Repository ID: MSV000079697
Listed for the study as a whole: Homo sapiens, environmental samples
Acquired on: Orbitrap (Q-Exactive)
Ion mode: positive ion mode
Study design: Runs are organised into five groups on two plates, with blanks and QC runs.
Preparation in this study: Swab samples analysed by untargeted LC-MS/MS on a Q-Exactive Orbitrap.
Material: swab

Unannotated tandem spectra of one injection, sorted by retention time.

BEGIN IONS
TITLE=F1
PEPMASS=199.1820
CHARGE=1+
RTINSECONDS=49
81.0712 11
83.0869 12
88.9699 16
95.0506 21
95.0869 11
100.0760 35
125.0041 14
125.9625 13
128.9507 100
131.9758 18
135.9453 31
140.0468 40
146.9612 74
153.9580 24
155.9745 28
158.9614 36
169.0494 24
176.9832 16
177.9588 14
181.0883 15
194.9432 26
199.1803 44
END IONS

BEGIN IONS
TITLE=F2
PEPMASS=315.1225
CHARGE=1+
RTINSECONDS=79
105.0350 17
106.0375 1
149.0596 100
150.0632 13
224.0244 1
248.9031 1
END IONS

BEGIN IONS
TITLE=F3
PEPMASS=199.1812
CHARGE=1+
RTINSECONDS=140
88.9699 15
93.0710 6
95.0507 18
100.0773 37
106.9936 13
114.9729 11
125.0042 26
125.9626 12
128.9526 100
131.9760 6
135.0818 6
135.9471 33
140.0486 38
146.9633 73
153.9582 26
155.0721 11
158.9636 35
169.0513 7
176.9845 7
181.0871 9
194.9466 20
199.1836 56
END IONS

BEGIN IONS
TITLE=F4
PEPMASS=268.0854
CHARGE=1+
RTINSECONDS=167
81.0713 3
93.0708 2
95.0867 2
105.0351 7
109.1018 1
136.0619 2
168.7918 1
171.0349 6
189.0463 3
209.0331 2
209.0512 5
209.0995 2
209.1191 2
227.0383 3
227.0588 41
228.0656 6
245.0459 5
245.0693 100
246.0772 13
263.0796 48
264.0859 5
END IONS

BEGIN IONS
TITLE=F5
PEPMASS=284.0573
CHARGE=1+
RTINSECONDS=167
89.0609 3
90.9490 2
95.0865 3
99.0451 3
122.9370 2
133.0866 2
151.1138 2
187.0080 9
195.1756 2
203.9382 2
225.0249 7
225.0936 2
239.1505 2
240.2320 22
243.0335 6
245.0730 9
253.0880 6
261.0416 100
262.0446 16
263.0488 2
263.0846 7
279.0547 3
END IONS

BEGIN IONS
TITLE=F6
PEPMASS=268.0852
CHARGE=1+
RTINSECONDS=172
81.0709 4
95.0866 9
97.0660 3
97.1033 3
99.0454 4
105.0346 3
105.9805 3
113.0604 3
123.0813 4
125.0969 4
191.1088 3
209.1215 4
223.9066 3
227.0622 32
228.0664 5
228.2333 3
233.1219 3
245.0462 5
245.0692 100
246.0767 12
263.0798 44
264.0869 3
END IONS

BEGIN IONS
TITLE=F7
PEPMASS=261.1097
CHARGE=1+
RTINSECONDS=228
88.0770 6
90.9726 5
90.9779 33
149.0243 11
175.0287 7
214.2166 58
259.1525 5
261.1133 100
END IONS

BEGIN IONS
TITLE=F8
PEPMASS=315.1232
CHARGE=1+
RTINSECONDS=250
105.0349 19
106.0380 1
149.0596 100
150.0651 10
232.9313 2
250.9410 1
END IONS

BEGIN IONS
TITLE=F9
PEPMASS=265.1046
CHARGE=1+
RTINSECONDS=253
93.0708 5
95.0505 5
99.0453 11
142.1524 6
165.0936 6
220.9077 8
265.1084 100
END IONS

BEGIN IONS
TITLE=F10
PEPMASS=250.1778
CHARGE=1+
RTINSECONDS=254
81.0713 5
82.0851 4
108.8703 5
133.9715 6
159.0452 5
191.0719 5
226.9571 7
233.1564 5
250.1773 100
END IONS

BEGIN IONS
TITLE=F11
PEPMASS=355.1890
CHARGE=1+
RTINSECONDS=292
90.9770 43
158.9648 5
163.0766 7
164.0852 31
171.8471 6
189.0935 7
190.0983 5
191.1088 12
192.1119 7
203.1090 8
213.1437 7
220.9347 33
257.0837 9
281.1222 27
285.1152 10
288.9241 7
299.1273 67
300.1369 22
308.9052 27
309.9052 9
331.9187 6
355.1888 100
END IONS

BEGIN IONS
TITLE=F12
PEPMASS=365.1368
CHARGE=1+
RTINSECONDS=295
87.3519 5
178.7189 8
350.4403 6
365.1346 100
END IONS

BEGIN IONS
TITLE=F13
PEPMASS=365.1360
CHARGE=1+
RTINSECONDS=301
285.1894 100
302.1856 88
END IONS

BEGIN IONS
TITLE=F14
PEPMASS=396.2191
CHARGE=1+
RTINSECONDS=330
89.0601 6
121.0649 7
165.0933 4
189.0056 7
271.1584 4
309.1502 8
327.1610 8
333.1502 7
334.1570 2
335.1662 32
336.1758 9
337.1819 100
338.1478 2
338.1849 28
339.1927 3
353.1767 8
355.1923 80
356.1956 21
357.2012 2
372.1961 2
373.1965 4
378.2170 4
END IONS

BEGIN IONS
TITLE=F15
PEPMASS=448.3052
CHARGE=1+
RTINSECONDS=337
145.0646 33
145.0876 3
146.0680 3
201.1270 100
202.1304 17
203.1434 4
217.0856 4
257.1893 17
258.1931 4
273.1479 20
274.1562 5
283.1323 11
301.1428 23
302.1460 5
319.1534 60
320.1567 15
329.2102 11
330.2141 3
357.2044 5
375.1703 3
375.2158 63
376.2191 18
END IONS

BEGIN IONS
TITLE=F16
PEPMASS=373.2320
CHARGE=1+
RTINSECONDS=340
90.9771 62
95.0850 3
109.1005 1
201.1261 3
327.2265 100
328.2297 23
329.2430 5
373.2319 22
END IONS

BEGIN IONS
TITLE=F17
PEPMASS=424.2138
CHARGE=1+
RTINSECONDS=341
89.0610 3
109.1021 2
165.0380 1
179.0541 2
189.0084 3
203.0236 1
243.0695 2
257.0854 2
331.1392 2
333.1518 6
335.1662 30
336.1760 8
337.1435 4
337.1819 100
338.1854 24
339.1849 5
353.1760 8
355.1925 88
356.1956 25
357.2032 3
365.2144 1
378.2157 4
END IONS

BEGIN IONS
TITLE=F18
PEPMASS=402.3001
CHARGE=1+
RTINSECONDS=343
95.0870 2
105.0715 3
129.0182 6
133.0647 56
134.0681 6
141.0908 21
157.0152 3
171.1402 4
185.0808 3
189.1300 26
190.1333 5
245.1899 6
255.1372 3
273.1070 3
273.1210 5
273.1480 100
274.1513 22
275.1586 2
329.1736 3
329.2103 53
330.2137 13
383.4077 4
END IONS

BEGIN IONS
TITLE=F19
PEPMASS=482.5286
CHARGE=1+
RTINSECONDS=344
83.0866 2
85.0772 7
85.0978 1
85.1024 7
89.0600 10
101.0721 2
133.0876 7
205.0249 1
234.1861 1
252.7513 1
254.2843 10
255.2910 2
258.2810 2
283.1776 2
286.3130 1
377.7307 1
436.2801 2
464.5277 6
465.3841 2
465.5270 2
482.5286 100
END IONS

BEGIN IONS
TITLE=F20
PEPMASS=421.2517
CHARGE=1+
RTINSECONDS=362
89.0611 3
111.0927 3
116.9729 3
173.0128 4
174.9922 9
177.0081 7
189.0081 13
191.0234 3
335.1656 18
337.1822 26
338.1907 8
339.2041 15
341.2019 3
353.1847 7
355.1919 25
356.1978 3
357.2082 100
358.2109 28
359.2086 24
375.2178 51
376.2289 11
377.2273 11
END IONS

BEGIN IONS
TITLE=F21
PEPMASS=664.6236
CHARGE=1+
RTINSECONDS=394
81.0712 13
83.0866 4
89.0608 4
93.0710 4
95.0869 9
97.1023 4
109.0662 8
109.1026 8
245.2283 3
262.2522 24
263.2407 34
264.2432 8
266.2515 8
268.2661 4
280.2352 5
280.2631 100
281.2719 21
298.2751 14
299.2802 4
384.3886 4
426.3930 13
646.6281 11
END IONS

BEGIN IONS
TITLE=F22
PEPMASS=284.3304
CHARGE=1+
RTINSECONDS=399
83.0618 1
95.0867 1
103.0766 1
110.0728 2
116.9731 1
120.0567 1
134.1706 1
162.1039 1
175.1000 1
178.0963 1
178.1111 1
182.0258 1
202.1108 2
233.9033 5
238.8826 2
240.2357 11
243.1378 1
253.0887 3
261.0435 1
261.8993 5
262.9001 1
284.3306 100
END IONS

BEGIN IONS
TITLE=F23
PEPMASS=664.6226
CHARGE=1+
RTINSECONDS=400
81.0708 4
83.0869 4
89.0607 5
93.0709 4
95.0868 16
97.1027 4
109.1024 4
117.0920 5
121.1024 4
252.2348 6
262.2519 25
263.2411 31
264.2449 5
264.2713 4
266.2519 14
280.2354 6
280.2632 100
281.2664 23
298.2788 6
426.3996 5
496.2767 6
646.6245 4
END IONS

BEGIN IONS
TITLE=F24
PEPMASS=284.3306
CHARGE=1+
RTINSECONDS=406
98.0724 1
103.0766 2
110.0727 1
116.9732 1
136.0875 1
148.0883 1
149.0838 1
151.0982 1
163.0993 2
173.0842 1
177.1147 1
202.1111 1
233.9030 5
240.2321 12
243.1385 1
244.1322 1
253.0894 2
254.2520 1
261.0466 1
261.8988 6
284.3305 100
END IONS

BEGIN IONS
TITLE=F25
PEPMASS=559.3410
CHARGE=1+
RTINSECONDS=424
95.0506 4
127.0227 4
128.9245 5
149.0978 4
151.1129 1
181.0698 2
183.0855 2
188.9793 3
204.9536 7
222.9644 65
223.9707 6
224.9630 3
261.0205 4
279.0268 100
280.0297 14
281.0293 6
335.0889 11
336.0987 4
416.6619 1
447.3526 1
END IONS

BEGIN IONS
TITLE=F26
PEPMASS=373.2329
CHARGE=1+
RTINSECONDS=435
90.9772 60
91.9655 3
101.9262 4
145.8120 3
296.8713 3
327.1921 8
327.2267 100
328.2354 22
373.2383 26
END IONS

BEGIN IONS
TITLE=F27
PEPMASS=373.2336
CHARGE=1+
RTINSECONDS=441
87.0927 3
90.9771 54
137.9895 3
141.1503 2
179.1790 3
302.0770 3
327.1924 7
327.2264 100
328.2300 20
END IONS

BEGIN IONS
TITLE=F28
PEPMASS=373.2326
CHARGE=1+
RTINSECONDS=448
90.9771 61
187.1404 3
281.1773 3
315.1941 3
327.1929 7
327.2265 100
328.2297 25
373.2373 23
END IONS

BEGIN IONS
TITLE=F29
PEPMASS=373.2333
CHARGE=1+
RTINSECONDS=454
82.9344 3
90.9771 63
114.0171 3
115.9631 3
163.1016 3
179.7916 3
278.3478 3
327.2266 100
328.2304 30
339.7815 3
373.2357 31
END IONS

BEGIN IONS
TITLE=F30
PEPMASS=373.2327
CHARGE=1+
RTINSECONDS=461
80.9488 3
90.9771 69
91.9233 3
197.0312 3
243.9060 3
327.2266 100
328.2294 29
373.2363 26
END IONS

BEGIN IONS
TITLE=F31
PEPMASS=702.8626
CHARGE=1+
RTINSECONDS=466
90.9771 37
158.9639 45
159.9671 1
226.9512 100
227.9547 4
228.9544 1
294.9383 7
362.9258 21
363.9287 1
430.9133 6
END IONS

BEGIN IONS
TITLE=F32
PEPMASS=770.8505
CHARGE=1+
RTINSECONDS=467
80.9487 1
89.0611 2
90.9781 34
158.9639 44
216.9258 2
226.9511 100
227.9548 4
294.9381 6
362.8840 1
362.9258 21
430.9128 10
END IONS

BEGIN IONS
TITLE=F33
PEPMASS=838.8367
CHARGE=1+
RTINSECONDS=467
80.9491 3
89.0607 1
90.9780 34
158.9638 40
159.9687 1
216.9258 4
226.9303 6
226.9511 100
227.9583 4
294.9384 7
296.8696 1
362.9255 22
430.9138 16
431.9246 1
498.9077 1
786.2900 1
820.8279 1
END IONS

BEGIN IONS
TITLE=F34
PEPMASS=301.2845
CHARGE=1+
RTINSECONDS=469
80.9489 1
82.9460 4
84.9609 2
90.9781 6
149.9429 1
162.9086 1
182.8905 1
183.1762 1
209.8789 1
210.9603 1
238.8820 5
239.8898 4
240.2318 100
241.2352 22
244.8931 1
252.1028 1
255.8857 1
256.8877 9
269.9022 4
280.0741 1
297.8955 2
301.2844 14
END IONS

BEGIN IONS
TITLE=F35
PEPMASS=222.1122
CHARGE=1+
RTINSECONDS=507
84.9607 5
91.0552 9
113.9652 20
114.9492 4
119.0507 29
131.9756 6
132.9603 14
135.0449 6
137.9640 21
141.9604 19
153.9604 5
155.9746 100
156.9826 37
159.9476 7
159.9711 21
163.0413 12
174.9931 24
177.9589 69
178.1252 34
182.9641 6
200.9722 87
222.1158 63
END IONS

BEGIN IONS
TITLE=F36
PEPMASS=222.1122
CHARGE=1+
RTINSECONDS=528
84.9608 6
91.0553 9
93.0710 6
113.9651 23
119.0493 36
123.0822 5
131.9756 8
135.0453 16
137.9659 18
141.9601 23
153.9608 7
155.9745 100
156.9824 48
159.9477 6
159.9693 34
163.0406 22
174.9953 22
177.9588 56
178.1228 36
199.9987 5
200.9721 90
222.1157 84
END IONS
